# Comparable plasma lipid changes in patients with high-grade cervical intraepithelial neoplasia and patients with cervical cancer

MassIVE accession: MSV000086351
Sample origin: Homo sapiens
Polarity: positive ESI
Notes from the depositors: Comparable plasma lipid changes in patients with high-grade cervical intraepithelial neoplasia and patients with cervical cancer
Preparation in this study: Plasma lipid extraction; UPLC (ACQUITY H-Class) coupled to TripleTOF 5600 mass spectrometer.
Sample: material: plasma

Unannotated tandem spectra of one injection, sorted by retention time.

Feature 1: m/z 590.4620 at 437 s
{"peaks": [[590.4695,999],[590.4626,707],[59.0621,88],[59.0708,57],[484.9218,28],[486.3478,28],[502.8913,28],[502.9388,28],[517.3885,28],[528.8539,28]]}

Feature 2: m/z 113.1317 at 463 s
{"peaks": [[69.0390,999],[55.0237,500],[67.0554,500],[70.0642,500],[84.0692,500],[84.0861,500],[84.9980,500],[85.0775,500],[95.0497,500]]}

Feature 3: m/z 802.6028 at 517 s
{"peaks": [[802.6043,999],[744.5453,580],[802.5963,559],[744.5569,500],[744.5299,354],[744.5222,323],[744.5723,299]]}

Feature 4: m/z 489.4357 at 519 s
{"peaks": [[431.3764,999],[489.4337,889],[489.4400,636],[431.3911,624],[431.3823,457],[59.0644,208],[430.3822,167],[431.3588,126]]}

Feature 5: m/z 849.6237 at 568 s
{"peaks": [[849.6201,999],[791.5579,632],[791.5658,607],[849.6325,584],[791.5778,492],[791.5857,492],[791.5499,403],[791.6016,314],[758.5619,228],[758.5697,228],[758.5502,200],[758.5424,142]]}

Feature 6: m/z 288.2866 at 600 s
{"peaks": [[271.2577,999],[288.2852,945],[271.2437,168],[159.1325,109],[213.1502,109],[57.0740,54]]}

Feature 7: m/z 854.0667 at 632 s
{"peaks": [[854.0785,999],[854.0661,587],[796.6030,116],[795.6183,88],[795.5784,57]]}

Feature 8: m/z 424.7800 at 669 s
{"peaks": [[424.7756,999],[424.7815,722],[343.1920,445],[343.1999,386],[343.1842,277],[343.2130,168],[380.9935,109]]}

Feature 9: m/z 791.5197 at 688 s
{"peaks": [[791.5246,999],[186.0737,81]]}

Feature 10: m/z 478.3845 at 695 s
{"peaks": [[478.3782,999],[88.1123,574],[88.1189,191],[60.0666,47],[297.2198,47],[297.2368,47],[318.9002,47],[372.1076,47],[391.3130,47],[393.0702,47]]}

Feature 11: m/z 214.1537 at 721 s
{"peaks": [[214.1536,999],[127.0840,160],[197.1299,160],[155.0821,103],[172.1476,103],[197.1219,103],[84.0838,51],[87.0808,51],[115.9935,51],[127.0442,51],[128.0847,51],[129.0025,51],[142.0824,51],[151.1103,51],[155.0945,51],[156.1132,51],[172.0994,51]]}

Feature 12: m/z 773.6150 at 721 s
{"peaks": [[773.6165,999],[773.6086,682],[184.0763,87],[155.1842,43]]}
